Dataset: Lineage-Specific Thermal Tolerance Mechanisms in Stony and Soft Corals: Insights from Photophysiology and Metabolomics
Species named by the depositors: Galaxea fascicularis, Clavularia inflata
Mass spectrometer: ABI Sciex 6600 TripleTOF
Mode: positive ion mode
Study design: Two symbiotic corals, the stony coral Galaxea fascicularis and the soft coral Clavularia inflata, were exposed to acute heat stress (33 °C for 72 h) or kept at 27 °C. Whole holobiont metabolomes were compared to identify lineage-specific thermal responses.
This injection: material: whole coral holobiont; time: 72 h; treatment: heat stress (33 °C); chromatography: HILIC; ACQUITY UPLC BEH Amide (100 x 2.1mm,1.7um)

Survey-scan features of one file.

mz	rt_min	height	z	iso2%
72.730	2.29	4.2e6	-	-
71.173	2.29	3.5e6	-	-
194.081	2.29	3.2e6	-	-
696.519	2.29	2.8e6	1	-
358.368	2.29	2.6e6	-	-
660.521	2.29	2.5e6	1	-
688.492	2.29	2.1e6	1	-
230.248	2.29	2.0e6	-	-
72.841	2.29	1.8e6	-	-
671.592	2.29	1.4e6	-	-
719.565	2.29	1.4e6	-	-
201.088	2.29	1.1e6	-	-
98.975	2.29	1.0e6	-	-
152.118	2.29	1.0e6	-	-
656.574	2.30	1.1e7	1	-
706.561	2.30	7.1e6	1	-
256.300	2.30	4.2e6	-	-
684.520	2.30	3.8e6	1	-
900.550	2.30	3.0e6	-	-
121.076	2.30	1.1e6	-	-
130.061	2.30	1.1e6	-	-
737.611	2.30	1.1e6	-	-
72.282	2.30	1.1e6	-	-
642.558	2.31	8.4e6	-	-
873.564	2.31	8.3e6	-	-
96.954	2.31	8.1e6	-	-
708.576	2.31	5.9e6	1	-
710.592	2.31	5.2e6	1	-
97.066	2.31	4.6e6	-	-
894.585	2.31	4.4e6	1	-
316.321	2.31	2.3e6	-	-
908.697	2.31	2.2e6	-	-
182.190	2.31	2.1e6	-	-
620.488	2.31	1.8e6	-	-
548.394	2.31	1.8e6	-	-
72.506	2.31	1.8e6	-	-
704.545	2.31	1.8e6	-	-
446.326	2.31	1.6e6	-	-
737.575	2.31	8.7e5	-	-
622.505	2.32	7.9e6	-	-
888.597	2.32	6.5e6	1	-
914.599	2.32	3.2e6	1	-
546.379	2.32	2.2e6	-	-
634.504	2.32	1.7e6	-	-
344.352	2.32	1.4e6	-	-
71.284	2.32	1.4e6	-	-
115.050	2.32	1.1e6	-	-
655.541	2.32	1.0e6	-	-
83.060	2.33	1.3e7	-	-
330.336	2.33	5.9e6	1	-
684.573	2.33	5.8e6	1	-
682.562	2.33	5.7e6	1	-
284.295	2.33	3.9e6	-	-
830.567	2.33	3.1e6	-	-
822.633	2.33	2.7e6	-	-
70.949	2.33	2.3e6	-	-
672.521	2.33	2.1e6	1	-
774.540	2.33	2.0e6	-	-
86.956	2.34	7.0e6	-	-
88.512	2.34	6.9e6	-	-
429.420	2.34	5.1e6	-	-
85.399	2.34	4.9e6	-	-
824.652	2.34	4.7e6	1	-
610.504	2.34	4.5e6	1	-
500.394	2.34	4.4e6	-	-
834.576	2.34	3.8e6	1	-
228.269	2.34	3.4e6	-	-
807.610	2.34	3.2e6	-	-
522.379	2.34	3.0e6	-	-
738.623	2.34	2.4e6	-	-
878.614	2.34	2.0e6	-	-
882.679	2.34	1.9e6	-	-
948.727	2.34	1.8e6	-	-
778.651	2.34	1.8e6	-	-
950.741	2.34	1.7e6	-	-
763.626	2.34	1.7e6	-	-
520.364	2.34	1.2e6	-	-
792.588	2.35	6.7e6	1	-
88.737	2.35	5.3e6	-	-
808.107	2.35	5.2e6	-	-
904.591	2.35	5.2e6	1	-
656.544	2.35	5.0e6	1	-
88.290	2.35	2.7e6	-	-
794.090	2.35	2.1e6	-	-
839.617	2.35	1.9e6	-	-
392.292	2.35	1.9e6	-	-
759.529	2.35	1.8e6	1	-
71.060	2.35	1.1e6	-	-
808.622	2.36	1.2e7	1	-
826.620	2.36	1.1e7	-	-
804.582	2.36	9.5e6	1	-
89.179	2.36	6.6e6	-	-
87.068	2.36	5.4e6	-	-
806.565	2.36	4.6e6	1	-
808.581	2.36	4.1e6	1	-
611.540	2.36	2.6e6	-	-
636.494	2.36	2.4e6	-	-
361.274	2.36	1.8e6	-	-
613.554	2.36	1.5e6	-	-
125.000	2.36	1.2e6	-	-
85.511	2.37	6.8e6	-	-
814.622	2.37	4.4e6	-	-
738.542	2.37	3.1e6	1	-
314.341	2.37	2.8e6	-	-
86.096	2.37	2.4e6	-	-
85.622	2.37	2.0e6	-	-
312.326	2.37	1.8e6	-	-
788.558	2.37	1.8e6	-	-
886.585	2.37	1.7e6	-	-
88.076	2.37	1.1e6	-	-
799.592	2.39	5.4e6	-	-
798.589	2.39	5.1e6	-	-
89.291	2.39	2.7e6	-	-
200.153	2.39	2.6e6	-	-
810.096	2.39	1.6e6	-	-
200.404	2.39	1.6e6	-	-
763.512	2.39	1.5e6	-	-
85.175	2.39	1.2e6	-	-
754.570	2.40	5.0e6	1	-
790.618	2.40	4.8e6	1	-
375.260	2.40	3.5e6	-	-
780.551	2.40	2.8e6	1	-
246.149	2.40	1.8e6	-	-
576.389	2.41	1.2e7	-	-
786.588	2.41	9.4e6	1	-
796.584	2.41	8.0e6	-	-
598.504	2.41	7.8e6	1	-
496.363	2.41	4.6e6	-	-
788.604	2.41	4.5e6	1	-
498.378	2.41	2.0e6	-	-
750.620	2.41	1.6e6	-	-
286.310	2.42	1.3e7	-	-
474.379	2.42	5.9e6	1	-
770.556	2.42	2.4e6	-	-
472.362	2.42	2.0e6	-	-
159.092	2.42	1.0e6	-	-
744.586	2.43	4.8e6	-	-
494.348	2.43	2.5e6	-	-
766.536	2.43	2.1e6	1	-
204.087	2.43	1.8e6	-	-
846.615	2.43	1.7e6	-	-
261.232	2.43	1.6e6	-	-
142.159	2.43	1.2e6	-	-
766.692	2.43	1.1e6	-	-
782.567	2.44	6.9e6	1	-
888.597	2.44	5.1e6	1	23
760.581	2.44	5.0e6	1	-
758.569	2.44	4.9e6	1	-
155.081	2.44	3.3e6	-	-
862.570	2.44	3.2e6	-	-
602.478	2.44	2.5e6	-	-
490.280	2.44	1.8e6	-	-
774.659	2.44	1.6e6	-	-
764.601	2.44	1.3e6	-	-
176.118	2.44	1.2e6	-	-
748.571	2.45	7.5e6	1	-
830.581	2.45	2.9e6	1	-
841.565	2.45	2.3e6	-	-
198.123	2.45	1.7e6	-	-
962.584	2.45	1.3e6	-	-
363.216	2.45	9.6e5	-	-
156.149	2.46	1.2e7	-	-
738.661	2.46	5.2e6	1	-
316.321	2.46	4.4e6	-	-
786.659	2.46	4.2e6	1	-
90.291	2.46	2.6e6	-	-
753.607	2.46	2.4e6	-	-
565.262	2.46	1.5e6	-	-
856.602	2.46	1.2e6	-	-
81.045	2.46	1.1e6	-	-
746.630	2.47	7.6e6	1	-
750.540	2.47	6.2e6	1	-
446.347	2.47	4.5e6	-	-
784.647	2.47	4.0e6	-	-
806.628	2.47	3.5e6	1	-
773.649	2.47	1.7e6	-	-
448.342	2.49	1.2e7	1	-
756.613	2.49	1.1e7	1	-
798.597	2.49	9.2e6	1	-
892.630	2.49	6.8e6	1	-
342.206	2.49	5.2e6	-	-
128.143	2.49	3.1e6	-	-
675.266	2.49	3.0e6	-	-
200.053	2.49	2.8e6	-	-
864.570	2.49	2.7e6	-	-
242.284	2.49	2.4e6	-	-
770.634	2.49	1.8e6	1	-
81.402	2.49	1.3e6	-	-
993.597	2.49	1.1e6	-	-
200.093	2.49	9.8e5	-	-
121.076	2.49	9.1e5	-	-
136.062	2.50	1.2e7	-	-
784.584	2.50	1.0e7	1	-
744.616	2.50	8.8e6	1	-
78.287	2.50	5.0e6	-	-
265.155	2.50	2.4e6	-	-
78.399	2.50	2.3e6	-	-
798.527	2.50	2.0e6	-	-
81.178	2.50	1.4e6	-	-
86.287	2.50	1.2e6	-	-
